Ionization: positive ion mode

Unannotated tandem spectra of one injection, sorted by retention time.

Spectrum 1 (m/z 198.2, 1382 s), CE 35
67.1 / 4; 69.0 / 8; 71.1 / 3; 72.1 / 3; 79.0 / 4; 81.1 / 10
83.0 / 21; 85.0 / 3; 86.1 / 4; 93.0 / 7; 95.1 / 11; 97.1 / 25
100.1 / 8; 105.2 / 4; 107.1 / 12; 109.1 / 4; 111.1 / 8; 114.1 / 9
121.1 / 10; 125.1 / 7; 128.2 / 7; 135.1 / 4; 138.2 / 3; 139.2 / 3
142.2 / 4; 151.1 / 3; 152.1 / 4; 155.1 / 4; 156.3 / 6; 157.0 / 16
163.1 / 17; 169.1 / 3; 170.2 / 3; 179.2 / 15; 180.1 / 100; 181.1 / 8

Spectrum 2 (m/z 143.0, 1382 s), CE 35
97.1 / 5; 98.0 / 10; 101.9 / 100; 114.1 / 2; 115.0 / 4; 120.0 / 7
121.5 / 4; 124.0 / 2; 125.0 / 27

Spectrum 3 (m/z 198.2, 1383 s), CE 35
67.1 / 3; 69.0 / 8; 71.1 / 3; 72.0 / 4; 79.1 / 4; 81.1 / 10
83.1 / 23; 85.2 / 3; 86.1 / 5; 93.2 / 8; 95.2 / 10; 97.1 / 26
100.1 / 10; 105.1 / 5; 107.1 / 13; 109.1 / 3; 111.1 / 9; 114.1 / 9
121.1 / 13; 125.1 / 6; 128.2 / 7; 135.2 / 4; 138.2 / 3; 139.2 / 4
141.1 / 3; 142.2 / 4; 151.2 / 4; 152.2 / 3; 156.2 / 6; 157.0 / 19
163.0 / 20; 169.1 / 4; 170.1 / 6; 179.3 / 17; 180.1 / 100; 181.1 / 9

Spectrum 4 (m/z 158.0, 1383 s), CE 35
95.0 / 4; 97.0 / 12; 102.2 / 6; 107.0 / 24; 115.1 / 3; 116.9 / 100
130.1 / 2; 139.1 / 12; 140.1 / 6; 141.0 / 2

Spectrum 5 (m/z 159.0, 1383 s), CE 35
97.0 / 75; 102.1 / 10; 107.0 / 23; 114.1 / 4; 115.0 / 18; 116.9 / 100
117.9 / 7; 130.1 / 2; 131.0 / 4; 140.1 / 5; 141.0 / 19

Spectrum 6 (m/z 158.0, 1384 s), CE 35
95.0 / 3; 97.0 / 14; 102.1 / 7; 107.0 / 25; 111.1 / 2; 114.1 / 2
115.0 / 4; 116.9 / 100; 129.0 / 2; 139.1 / 14; 140.1 / 6; 141.1 / 2

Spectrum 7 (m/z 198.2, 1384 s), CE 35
67.0 / 4; 69.1 / 9; 71.0 / 4; 72.1 / 6; 79.0 / 5; 81.0 / 12
83.1 / 26; 85.1 / 4; 86.1 / 5; 93.1 / 9; 95.1 / 13; 97.2 / 29
100.1 / 8; 105.1 / 5; 107.1 / 13; 109.2 / 5; 111.2 / 10; 114.1 / 11
121.1 / 14; 125.2 / 6; 128.1 / 8; 135.2 / 4; 138.1 / 4; 139.2 / 4
142.1 / 4; 151.0 / 4; 155.2 / 4; 156.4 / 8; 157.0 / 15; 163.2 / 20
169.1 / 4; 170.1 / 5; 171.1 / 4; 179.2 / 18; 180.1 / 100; 181.1 / 9

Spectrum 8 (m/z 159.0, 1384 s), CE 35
97.0 / 76; 102.1 / 8; 107.0 / 24; 114.2 / 4; 115.0 / 17; 116.9 / 100
118.0 / 7; 131.1 / 5; 140.0 / 4; 141.0 / 18

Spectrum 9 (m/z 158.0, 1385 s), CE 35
95.0 / 4; 97.0 / 15; 102.1 / 8; 107.0 / 28; 115.0 / 4; 116.2 / 6
117.0 / 100; 129.1 / 3; 130.1 / 3; 139.1 / 14; 140.1 / 7; 141.1 / 3

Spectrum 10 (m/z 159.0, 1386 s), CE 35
97.0 / 76; 102.1 / 8; 107.0 / 23; 114.1 / 4; 115.0 / 17; 116.9 / 100
117.9 / 7; 131.1 / 4; 140.2 / 7; 141.0 / 15

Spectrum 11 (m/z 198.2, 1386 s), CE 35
67.0 / 4; 69.0 / 10; 72.1 / 4; 79.1 / 4; 81.1 / 10; 83.1 / 24
85.1 / 3; 86.2 / 4; 93.1 / 9; 95.1 / 12; 97.1 / 25; 100.1 / 8
105.1 / 6; 107.1 / 14; 109.1 / 4; 111.2 / 11; 114.2 / 11; 121.1 / 13
124.1 / 4; 125.2 / 7; 128.2 / 8; 135.1 / 5; 137.2 / 3; 139.2 / 4
151.2 / 4; 152.2 / 4; 156.2 / 5; 157.0 / 18; 162.5 / 3; 163.2 / 17
169.1 / 4; 170.1 / 5; 171.1 / 3; 179.3 / 16; 180.1 / 100; 181.1 / 11

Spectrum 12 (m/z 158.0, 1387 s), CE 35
95.0 / 3; 97.0 / 23; 102.1 / 6; 107.1 / 28; 114.2 / 2; 115.0 / 5
116.9 / 100; 129.0 / 2; 130.1 / 3; 139.0 / 14; 140.0 / 8; 141.0 / 3

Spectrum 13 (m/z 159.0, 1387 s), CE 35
97.0 / 76; 102.1 / 9; 107.0 / 23; 114.1 / 4; 115.0 / 19; 116.3 / 3
117.0 / 100; 117.9 / 8; 129.0 / 2; 130.1 / 2; 131.0 / 4; 140.1 / 5
141.0 / 19

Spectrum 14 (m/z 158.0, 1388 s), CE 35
95.0 / 3; 96.9 / 22; 102.1 / 6; 107.0 / 24; 114.1 / 2; 115.0 / 5
116.9 / 100; 129.0 / 3; 130.0 / 2; 139.0 / 13; 140.1 / 7; 141.1 / 2

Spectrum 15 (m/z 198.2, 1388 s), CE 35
67.1 / 3; 69.0 / 10; 71.1 / 3; 72.1 / 4; 79.0 / 5; 81.1 / 10
83.1 / 22; 85.1 / 3; 86.1 / 4; 93.1 / 9; 95.2 / 10; 97.1 / 26
100.1 / 9; 105.0 / 5; 107.2 / 12; 109.1 / 4; 111.1 / 10; 114.1 / 9
121.2 / 14; 123.1 / 3; 125.1 / 5; 128.1 / 8; 135.1 / 4; 137.1 / 3
139.1 / 3; 151.1 / 3; 152.1 / 4; 156.2 / 5; 157.0 / 18; 163.1 / 20
169.0 / 4; 170.2 / 4; 171.1 / 3; 179.2 / 14; 180.1 / 100; 181.1 / 10

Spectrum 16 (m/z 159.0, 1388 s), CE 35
97.0 / 75; 102.1 / 10; 107.0 / 22; 114.1 / 4; 115.0 / 17; 116.9 / 100
117.9 / 7; 131.0 / 4; 140.0 / 5; 141.0 / 17

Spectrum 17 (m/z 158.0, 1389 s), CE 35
95.0 / 3; 97.0 / 21; 102.1 / 7; 107.0 / 26; 111.1 / 2; 115.0 / 5
116.8 / 100; 129.1 / 3; 130.1 / 2; 139.1 / 14; 140.0 / 7; 141.1 / 3

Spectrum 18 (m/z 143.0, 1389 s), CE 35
97.1 / 6; 98.0 / 12; 102.0 / 100; 114.1 / 3; 115.0 / 4; 120.0 / 7
121.6 / 4; 124.2 / 5; 125.0 / 29

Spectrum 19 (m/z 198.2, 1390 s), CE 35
67.0 / 3; 69.1 / 9; 72.1 / 4; 79.0 / 4; 81.0 / 11; 83.1 / 22
85.1 / 4; 86.1 / 5; 93.0 / 8; 95.2 / 11; 97.1 / 29; 100.1 / 8
105.0 / 6; 107.1 / 13; 109.1 / 5; 111.1 / 10; 114.1 / 8; 121.1 / 14
125.2 / 6; 128.1 / 9; 135.2 / 5; 139.2 / 4; 142.1 / 3; 151.1 / 4
152.1 / 3; 153.2 / 3; 155.0 / 3; 156.2 / 5; 157.0 / 19; 162.4 / 3
163.1 / 19; 169.2 / 4; 170.1 / 4; 179.2 / 19; 180.1 / 100; 181.1 / 8

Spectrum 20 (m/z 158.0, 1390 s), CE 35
95.0 / 4; 97.0 / 15; 102.1 / 7; 107.0 / 28; 114.1 / 2; 115.0 / 4
116.9 / 100; 129.1 / 2; 130.1 / 2; 139.1 / 12; 140.1 / 7; 141.1 / 2

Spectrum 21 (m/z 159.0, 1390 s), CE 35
97.0 / 78; 102.1 / 9; 107.0 / 23; 114.2 / 4; 115.0 / 18; 117.0 / 100
118.0 / 7; 131.0 / 5; 140.1 / 5; 141.0 / 19

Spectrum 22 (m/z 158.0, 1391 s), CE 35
95.1 / 3; 97.0 / 16; 102.1 / 7; 107.0 / 27; 114.0 / 2; 115.1 / 4
116.9 / 100; 129.1 / 3; 130.0 / 2; 139.1 / 13; 140.1 / 6; 141.1 / 2

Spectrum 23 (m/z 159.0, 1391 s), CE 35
97.0 / 73; 102.1 / 9; 107.0 / 22; 114.1 / 3; 115.0 / 17; 116.9 / 100
117.9 / 7; 131.1 / 4; 140.1 / 5; 141.0 / 18

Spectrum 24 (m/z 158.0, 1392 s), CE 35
95.0 / 3; 97.0 / 18; 102.1 / 8; 107.0 / 27; 111.1 / 2; 114.1 / 2
115.0 / 4; 116.1 / 5; 117.0 / 100; 129.1 / 2; 139.1 / 14; 140.1 / 7
141.1 / 2

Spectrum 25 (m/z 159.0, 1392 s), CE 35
97.0 / 84; 102.1 / 10; 107.0 / 25; 114.1 / 4; 115.0 / 20; 116.1 / 2
117.0 / 100; 117.9 / 8; 129.1 / 2; 130.2 / 2; 131.2 / 5; 140.1 / 4
141.0 / 17

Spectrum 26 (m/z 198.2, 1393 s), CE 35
67.0 / 3; 69.0 / 10; 71.1 / 3; 72.1 / 4; 79.1 / 4; 81.1 / 11
83.1 / 24; 85.0 / 4; 86.1 / 5; 93.1 / 9; 95.1 / 13; 97.1 / 26
100.1 / 8; 105.0 / 6; 107.1 / 13; 109.1 / 4; 111.1 / 9; 114.2 / 9
121.1 / 15; 124.1 / 4; 125.1 / 6; 128.1 / 9; 135.1 / 5; 139.2 / 4
141.1 / 4; 151.1 / 4; 152.1 / 4; 155.1 / 4; 156.2 / 7; 157.0 / 19
163.1 / 18; 169.1 / 4; 170.1 / 7; 179.2 / 20; 180.1 / 100; 181.1 / 10

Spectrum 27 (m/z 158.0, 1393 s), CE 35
95.0 / 4; 97.0 / 17; 102.1 / 8; 107.0 / 25; 115.0 / 5; 116.9 / 100
129.0 / 3; 130.1 / 2; 139.0 / 14; 140.0 / 7; 141.1 / 3

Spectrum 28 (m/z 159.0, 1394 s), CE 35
97.0 / 72; 102.1 / 10; 107.0 / 23; 114.1 / 3; 115.0 / 17; 117.0 / 100
118.0 / 7; 131.0 / 4; 140.1 / 5; 141.1 / 18

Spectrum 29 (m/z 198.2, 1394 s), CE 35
69.0 / 9; 72.1 / 3; 79.1 / 5; 81.0 / 13; 83.1 / 25; 86.1 / 4
93.1 / 9; 95.1 / 13; 97.1 / 24; 100.2 / 9; 105.1 / 5; 107.1 / 15
109.2 / 4; 111.1 / 10; 114.1 / 10; 121.1 / 13; 123.1 / 4; 125.1 / 6
128.3 / 8; 135.2 / 5; 138.2 / 3; 139.2 / 5; 142.1 / 5; 151.1 / 3
152.1 / 3; 153.1 / 3; 155.1 / 3; 156.2 / 5; 157.0 / 19; 162.3 / 4
163.1 / 17; 169.1 / 4; 170.1 / 6; 179.2 / 21; 180.1 / 100; 181.1 / 11

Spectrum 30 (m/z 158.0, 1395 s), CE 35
95.0 / 4; 97.1 / 12; 102.1 / 8; 107.0 / 28; 111.1 / 2; 114.1 / 2
115.0 / 3; 116.2 / 7; 117.0 / 100; 129.1 / 3; 130.0 / 2; 139.1 / 15
140.0 / 7; 141.0 / 2

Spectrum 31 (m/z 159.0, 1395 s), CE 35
97.0 / 77; 102.1 / 10; 107.0 / 24; 114.1 / 3; 115.0 / 17; 116.9 / 100
117.9 / 7; 131.1 / 4; 140.1 / 4; 141.0 / 20

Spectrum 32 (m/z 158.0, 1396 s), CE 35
95.0 / 3; 96.9 / 25; 102.1 / 7; 106.9 / 26; 115.0 / 7; 116.9 / 100
129.0 / 2; 130.1 / 2; 139.0 / 13; 140.0 / 6; 141.1 / 3

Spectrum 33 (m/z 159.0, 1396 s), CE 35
97.0 / 77; 102.1 / 10; 107.0 / 24; 114.1 / 4; 115.0 / 17; 116.9 / 100
117.9 / 7; 130.1 / 2; 131.0 / 4; 140.0 / 4; 141.0 / 18

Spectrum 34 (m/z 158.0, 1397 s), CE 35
95.0 / 3; 97.0 / 12; 102.1 / 8; 107.0 / 27; 111.1 / 2; 114.0 / 2
115.0 / 3; 116.0 / 4; 117.0 / 100; 129.0 / 2; 130.0 / 3; 139.0 / 14
140.1 / 7; 141.0 / 3

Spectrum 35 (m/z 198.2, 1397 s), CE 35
69.0 / 9; 71.0 / 3; 79.0 / 4; 81.0 / 10; 83.1 / 20; 85.1 / 3
86.1 / 5; 93.0 / 9; 95.1 / 12; 97.1 / 25; 100.0 / 9; 105.0 / 7
107.1 / 13; 109.1 / 4; 111.1 / 10; 114.1 / 9; 121.1 / 13; 123.1 / 3
125.1 / 6; 128.1 / 9; 135.2 / 4; 139.1 / 3; 141.1 / 3; 142.1 / 3
151.1 / 3; 155.2 / 4; 156.2 / 6; 157.1 / 17; 162.2 / 3; 163.2 / 16
169.2 / 5; 170.1 / 5; 171.0 / 3; 179.2 / 18; 180.1 / 100; 181.1 / 11

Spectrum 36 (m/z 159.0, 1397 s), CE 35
97.0 / 76; 102.1 / 9; 107.0 / 23; 114.1 / 4; 115.0 / 18; 116.9 / 100
117.9 / 7; 130.2 / 2; 131.1 / 4; 140.1 / 4; 141.0 / 20

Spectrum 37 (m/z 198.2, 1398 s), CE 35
69.0 / 10; 71.0 / 4; 72.0 / 4; 79.1 / 5; 81.0 / 11; 83.1 / 23
85.2 / 4; 86.1 / 5; 93.1 / 8; 95.1 / 12; 97.1 / 25; 100.1 / 9
105.0 / 6; 107.1 / 11; 109.1 / 4; 111.1 / 10; 114.1 / 9; 121.0 / 14
123.2 / 3; 124.2 / 4; 125.1 / 7; 128.1 / 8; 135.1 / 5; 137.1 / 3
138.1 / 3; 139.1 / 4; 142.1 / 3; 152.1 / 4; 156.2 / 8; 157.0 / 16
163.0 / 22; 169.1 / 3; 170.2 / 6; 179.3 / 17; 180.1 / 100; 181.1 / 11

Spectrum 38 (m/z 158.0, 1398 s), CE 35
95.0 / 4; 97.0 / 16; 102.1 / 7; 107.0 / 26; 114.1 / 2; 115.0 / 4
116.9 / 100; 129.1 / 3; 130.0 / 2; 139.0 / 14; 140.0 / 7; 141.1 / 2

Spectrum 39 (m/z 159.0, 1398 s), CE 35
96.9 / 78; 102.1 / 10; 107.0 / 25; 114.1 / 3; 115.0 / 18; 117.0 / 100
118.0 / 8; 131.1 / 5; 140.1 / 5; 141.0 / 20

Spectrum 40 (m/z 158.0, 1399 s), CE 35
95.0 / 4; 97.0 / 15; 102.1 / 8; 107.0 / 27; 111.1 / 3; 114.1 / 2
115.0 / 3; 116.2 / 7; 116.9 / 100; 129.1 / 3; 130.0 / 3; 139.0 / 13
140.0 / 8; 141.1 / 3
